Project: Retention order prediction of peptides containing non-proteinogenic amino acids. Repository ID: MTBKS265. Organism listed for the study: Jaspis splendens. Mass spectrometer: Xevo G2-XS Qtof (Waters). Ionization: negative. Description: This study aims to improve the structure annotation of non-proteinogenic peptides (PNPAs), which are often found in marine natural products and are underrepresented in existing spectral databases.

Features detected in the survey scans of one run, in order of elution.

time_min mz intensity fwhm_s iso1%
6.27 519.085 6.6e2 2 -
6.27 431.103 6.4e2 2 -
6.27 521.149 3.0e2 2 -
6.28 299.043 3.6e2 1 -
6.28 100.934 2.5e2 1 -
6.28 265.149 2.5e2 0 -
6.28 520.106 3.8e2 2 -
6.28 535.098 4.0e2 1 -
6.30 493.108 4.5e2 1 -
6.30 242.179 6.2e2 1 -
6.30 385.091 4.5e2 2 -
6.30 519.110 4.6e2 1 -
6.30 522.124 3.5e2 1 -
6.31 431.108 3.7e2 1 -
6.31 507.129 3.3e2 2 -
6.31 385.105 4.4e2 1 -
6.31 265.147 2.8e2 0 -
6.32 135.012 2.5e2 1 -
6.32 185.117 2.4e2 1 -
6.32 100.933 3.3e2 1 -
6.32 116.936 2.9e2 1 -
6.32 431.101 6.2e2 3 -
6.32 299.047 4.4e2 2 -
6.32 100.929 2.7e2 1 -
6.32 145.931 2.4e2 2 -
6.33 297.150 4.0e2 0 -
6.34 256.068 3.1e2 1 -
6.37 431.110 3.8e2 2 -
6.37 146.938 2.4e2 1 -
6.37 475.119 3.6e2 1 25
6.38 187.135 4.0e2 0 -
6.39 475.129 3.2e2 0 -
6.39 265.145 2.8e2 1 -
6.39 519.087 2.8e2 2 -
6.39 116.936 2.4e2 0 -
6.40 299.045 5.0e2 1 -
6.41 537.137 6.3e2 2 -
6.42 538.145 2.9e2 3 -
6.42 116.926 6.7e2 1 -
6.42 537.152 6.2e2 1 -
6.42 187.132 2.8e2 2 -
6.43 537.166 2.3e2 1 -
6.44 100.933 3.0e2 2 -
6.44 187.129 3.1e2 2 -
6.45 116.939 2.5e2 1 -
6.45 431.092 3.7e2 1 -
6.45 187.134 3.2e2 1 -
6.46 538.136 3.1e2 2 -
6.46 431.099 6.5e2 2 18
6.46 100.936 3.5e2 1 -
6.47 187.134 3.8e2 1 -
6.48 636.005 3.7e2 1 41
6.48 856.099 3.3e2 1 39
6.48 636.014 3.3e2 1 46
6.48 569.165 2.9e2 1 -
6.48 100.937 2.6e2 1 -
6.48 418.003 2.4e2 1 -
6.48 165.024 2.7e2 1 -
6.48 373.966 2.5e2 0 -
6.49 431.092 3.6e2 0 -
6.49 254.061 3.6e2 1 -
6.49 100.930 2.9e2 1 -
6.49 271.062 5.3e2 1 -
6.49 611.060 4.4e2 3 -
6.49 116.938 3.3e2 2 -
6.49 254.057 4.3e2 1 -
6.49 509.139 3.6e2 1 -
6.49 537.163 2.9e2 2 -
6.50 567.052 4.2e2 1 -
6.50 383.996 3.1e2 1 -
6.50 1078.188 3.2e2 3 19
6.50 656.061 2.5e2 1 -
6.50 567.073 4.6e2 0 -
6.50 299.041 5.0e2 2 -
6.50 509.117 2.8e2 1 -
6.51 821.121 4.6e2 1 -
6.51 767.711 3.4e2 1 -
6.51 821.167 2.5e2 1 -
6.51 820.142 3.1e2 1 -
6.51 297.147 2.6e2 2 -
6.51 270.059 3.2e2 1 -
6.51 255.450 6.4e2 1 -
6.51 509.129 4.5e2 1 -
6.51 866.161 3.2e2 1 -
6.52 271.058 5.3e2 1 -
6.52 285.042 3.3e2 1 -
6.52 117.932 3.2e2 1 -
6.52 821.149 2.8e2 1 -
6.52 767.220 6.8e2 1 -
6.52 895.762 2.4e2 1 -
6.52 120.052 4.7e2 1 -
6.52 287.056 3.0e2 1 -
6.52 270.055 2.7e2 1 -
6.53 431.100 6.5e2 1 -
6.53 165.021 5.9e2 1 -
6.53 509.122 5.4e2 1 -
6.53 821.133 3.0e2 1 -
6.53 265.147 3.0e2 1 -
6.53 1078.200 2.9e2 1 -
6.53 767.207 4.7e2 1 -
6.53 569.051 4.0e2 1 -
6.53 1048.243 3.2e2 1 -
6.53 358.031 2.7e2 1 -
6.53 285.039 2.6e2 1 -
6.53 297.153 3.9e2 4 -
6.53 271.052 3.0e2 2 -
6.53 100.931 2.8e2 1 -
6.53 1076.247 2.5e2 1 -
6.53 383.999 5.8e2 1 -
6.53 1078.237 2.4e2 1 -
6.54 509.134 5.8e2 1 -
6.54 866.128 4.3e2 2 -
6.54 565.061 4.2e2 1 43
6.54 1047.241 3.9e2 2 -
6.54 567.049 3.9e2 1 -
6.54 120.055 3.0e2 2 -
6.54 612.072 2.3e2 1 44
6.54 117.927 3.2e2 4 -
6.54 384.010 2.5e2 1 -
6.54 537.154 4.5e2 1 -
6.54 596.067 3.6e2 1 -
6.54 656.069 2.6e2 2 -
6.54 357.011 4.0e2 1 -
6.54 867.139 2.7e2 1 -
6.55 821.124 2.9e2 1 -
6.55 656.053 2.4e2 1 -
6.55 358.022 2.4e2 2 -
6.55 100.934 4.7e2 1 -
6.55 383.995 3.3e2 1 -
6.55 254.061 6.0e2 1 -
6.55 297.156 5.7e2 1 -
6.55 1078.216 3.3e2 1 32
6.55 353.005 4.3e2 1 -
6.55 431.095 3.4e2 1 -
6.55 401.001 3.3e2 1 -
6.56 383.990 2.8e2 1 -
6.56 1047.242 2.6e2 1 -
6.56 1076.166 3.7e2 0 -
6.56 299.050 5.3e2 1 -
6.56 808.858 5.1e2 2 90
6.56 856.107 3.6e2 1 -
6.56 356.016 2.6e2 1 -
6.56 358.032 3.1e2 1 -
6.56 635.999 3.0e2 1 -
6.57 808.846 6.4e2 1 72
6.57 419.119 6.1e2 1 -
6.57 431.103 5.9e2 1 -
6.57 356.987 4.5e2 1 -
6.57 419.105 3.3e2 1 -
6.57 637.991 2.5e2 1 -
6.58 357.004 2.9e2 1 -
6.58 809.837 2.8e2 1 34
6.58 119.052 3.3e2 1 -
6.59 551.123 2.4e2 1 -
6.59 355.981 2.5e2 2 -
6.59 187.135 3.7e2 3 -
6.59 297.156 2.6e2 1 -
6.60 431.095 4.6e2 3 -
6.61 355.992 2.4e2 1 -
6.61 100.936 3.4e2 1 -
6.62 354.989 5.9e2 2 -
6.63 135.011 6.3e2 1 -
6.63 431.102 5.0e2 1 -
6.63 808.861 3.0e2 1 -
6.65 299.048 2.9e2 1 -
6.65 431.102 3.8e2 0 -
6.65 257.073 2.7e2 1 -
6.66 431.096 4.9e2 1 27
6.66 135.013 4.4e2 1 16
6.66 100.936 2.6e2 2 -
6.66 551.124 2.4e2 2 -
6.67 116.925 5.7e2 1 -
6.67 551.113 4.6e2 0 -
6.67 299.043 3.7e2 1 -
6.67 475.107 2.5e2 2 -
6.67 116.934 5.1e2 1 -
6.67 354.994 4.0e2 1 -
6.67 135.009 3.7e2 2 -
6.67 187.132 3.1e2 2 -
6.68 551.124 3.7e2 1 -
6.68 100.932 3.5e2 2 -
6.68 135.013 2.6e2 1 -
6.69 551.116 3.2e2 1 -
6.69 187.131 2.4e2 1 -
6.70 187.140 2.7e2 1 -
6.71 135.005 3.1e2 2 -
6.71 431.102 4.9e2 3 -
6.71 187.134 3.7e2 1 -
6.71 229.148 2.6e2 0 -
6.71 145.929 2.7e2 1 -
6.71 402.111 5.1e2 2 -
6.72 135.009 4.4e2 0 -
6.72 297.152 2.8e2 1 -
6.73 431.100 4.9e2 1 -
6.73 187.127 3.4e2 1 -
6.74 431.095 5.1e2 3 -
6.74 299.047 5.3e2 2 -
6.75 116.935 5.1e2 1 -
6.75 402.109 3.4e2 1 -
6.75 100.930 2.5e2 2 -
